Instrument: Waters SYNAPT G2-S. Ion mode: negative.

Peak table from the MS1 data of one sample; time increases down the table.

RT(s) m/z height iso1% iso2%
395 150.002 3.7e3 - -
395 193.089 1.1e3 - -
395 293.142 6.4e2 - -
395 380.171 3.9e2 - -
395 303.231 3.7e2 - -
396 154.947 8.2e2 - -
396 265.105 5.0e2 - -
396 544.267 3.6e2 - -
397 269.138 8.4e2 - -
397 255.112 4.6e2 - -
397 409.176 4.1e2 - -
397 612.187 3.5e2 - -
398 313.119 2.3e3 - -
398 309.099 1.4e3 - -
398 351.144 4.3e2 - -
398 524.887 3.4e2 - -
399 273.134 6.4e2 - -
399 175.959 4.6e2 - -
399 237.113 4.1e2 - -
399 330.879 4.0e2 - -
399 456.898 3.8e2 - -
400 631.310 1.5e3 - -
400 582.878 5.8e2 - -
400 195.914 3.9e2 - -
400 333.133 3.7e2 - -
400 466.888 3.7e2 - -
400 530.261 3.5e2 - -
401 439.186 2.5e3 38 -
401 264.127 1.4e3 - -
401 461.169 1.0e3 - -
401 570.309 6.2e2 - -
401 802.554 5.6e2 - -
401 826.556 3.6e2 - -
401 255.122 3.3e2 - -
401 148.900 3.3e2 - -
402 435.198 3.4e3 20 -
402 452.922 1.4e3 - -
402 255.068 9.3e2 - -
402 503.185 8.2e2 - -
402 301.119 6.8e2 - -
402 588.895 6.7e2 - -
402 158.978 3.9e2 - -
403 281.100 1.6e3 - -
403 239.090 1.2e3 - -
403 273.062 1.1e3 - -
403 557.308 7.8e2 - -
403 193.085 6.2e2 - -
403 197.118 3.6e2 - -
404 284.093 1.9e3 - -
404 564.258 1.8e3 36 -
404 171.103 1.8e3 15 -
404 802.559 6.8e2 - -
404 178.051 5.3e2 - -
404 828.570 4.8e2 - -
404 366.929 4.0e2 - -
404 211.134 3.9e2 - -
404 255.052 3.7e2 - -
404 747.516 3.6e2 - -
404 240.910 3.5e2 - -
404 385.223 3.4e2 - -
405 257.082 3.5e3 - -
405 494.257 1.9e3 33 -
405 369.228 1.3e3 - -
405 859.535 4.5e2 - -
405 333.640 3.8e2 - -
407 180.973 2.1e3 - -
407 612.281 2.1e3 - -
407 492.241 1.6e3 - -
407 546.282 7.4e2 - -
407 570.307 6.7e2 - -
407 293.102 6.2e2 - -
407 323.219 4.4e2 - -
408 663.336 1.9e3 - -
408 251.092 1.4e3 - -
408 561.308 9.9e2 - -
408 361.139 9.2e2 - -
408 617.329 3.8e2 - -
409 313.119 3.4e3 - -
409 649.358 1.2e3 - -
409 227.091 5.3e2 - -
409 530.281 4.2e2 - -
409 159.103 4.2e2 - -
409 409.221 3.5e2 - -
410 183.102 5.6e2 - -
410 803.560 4.6e2 65 -
410 265.108 3.7e2 - -
410 586.240 3.4e2 - -
411 1035.558 3.4e3 53 -
411 223.095 3.1e3 - -
411 559.292 1.8e3 32 -
411 922.205 1.3e3 - -
411 848.199 1.0e3 - -
411 855.219 1.0e3 - -
411 720.252 9.3e2 - -
411 562.241 7.5e2 - -
411 604.251 6.6e2 - -
411 526.284 5.8e2 - -
411 776.203 5.8e2 - -
411 552.224 5.7e2 - -
411 139.113 4.8e2 - -
411 620.246 3.4e2 - -
412 598.237 3.4e3 - -
412 666.225 1.8e3 29 -
412 494.256 1.8e3 - -
412 515.460 1.6e3 - -
412 487.235 9.8e2 - -
412 273.134 7.0e2 - -
412 990.194 5.7e2 - -
412 534.220 3.7e2 - -
413 644.240 2.7e3 42 -
413 626.296 2.1e3 21 -
413 536.265 2.0e3 - -
413 712.227 1.8e3 36 -
413 640.228 1.2e3 - -
413 568.201 1.2e3 - -
413 734.212 8.7e2 35 -
413 614.207 8.1e2 - -
413 599.260 7.4e2 - -
413 1190.531 7.2e2 - -
413 916.188 6.6e2 - -
414 854.218 2.6e3 - -
414 780.213 1.3e3 35 -
414 708.216 6.9e2 - -
414 802.204 5.5e2 - -
414 706.356 3.9e2 - -
415 475.159 6.6e2 - -
416 242.943 2.0e3 - -
416 544.258 1.3e3 - -
416 566.237 5.3e2 - -
416 306.919 3.7e2 - -
418 440.210 3.6e3 26 -
418 663.336 3.6e3 42 -
418 252.073 3.2e3 - -
418 731.323 1.7e3 - -
418 578.236 6.8e2 - -
418 580.257 5.1e2 - -
419 485.220 2.2e3 - -
419 397.060 1.6e3 - -
419 663.368 5.7e2 - -
419 790.538 5.4e2 - -
419 411.237 4.6e2 - -
419 183.103 4.3e2 - -
419 549.228 3.5e2 - -
419 255.122 3.5e2 - -
419 833.508 3.4e2 - -
420 641.176 3.7e3 38 -
420 566.274 3.7e3 28 -
420 453.180 2.9e3 34 -
420 307.191 2.6e3 - -
420 355.189 2.4e3 - -
420 391.209 1.8e3 - -
420 459.196 1.5e3 - -
420 547.291 1.0e3 25 -
420 549.305 1.0e3 - -
420 499.183 8.8e2 - -
420 567.171 8.0e2 - -
420 702.246 6.7e2 - -
420 906.495 6.2e2 - -
420 806.498 5.2e2 - -
420 703.147 4.9e2 - -
420 328.120 4.6e2 - -
420 265.146 4.2e2 - -
420 545.280 3.8e2 - -
420 790.533 3.7e2 - -
421 351.217 3.6e3 - -
421 709.163 2.0e3 - -
421 429.185 1.5e3 - -
421 289.181 1.5e3 - -
421 481.240 1.4e3 - -
421 527.182 1.4e3 - -
421 569.331 1.3e3 - -
421 207.104 1.3e3 - -
421 583.311 1.2e3 - -
421 589.155 1.2e3 - -
421 635.343 9.7e2 - -
421 163.113 7.8e2 - -
421 441.185 6.6e2 - -
421 745.339 5.5e2 - -
421 563.161 5.5e2 - -
421 563.319 5.2e2 - -
421 845.139 4.8e2 - -
421 528.307 4.3e2 - -
421 149.061 4.3e2 - -
422 517.316 1.9e3 37 -
422 677.350 1.4e3 43 -
422 301.119 9.3e2 - -
422 423.275 8.0e2 - -
422 515.153 7.3e2 - -
422 569.310 3.9e2 - -
423 501.321 1.3e3 - -
423 531.295 6.3e2 - -
423 235.100 5.1e2 - -
423 193.085 4.6e2 - -
423 102.957 4.2e2 - -
423 237.074 4.2e2 - -
423 292.925 3.8e2 - -
424 554.314 2.0e3 - -
424 632.246 1.2e3 31 -
424 753.363 8.5e2 - -
424 164.928 3.3e2 - -
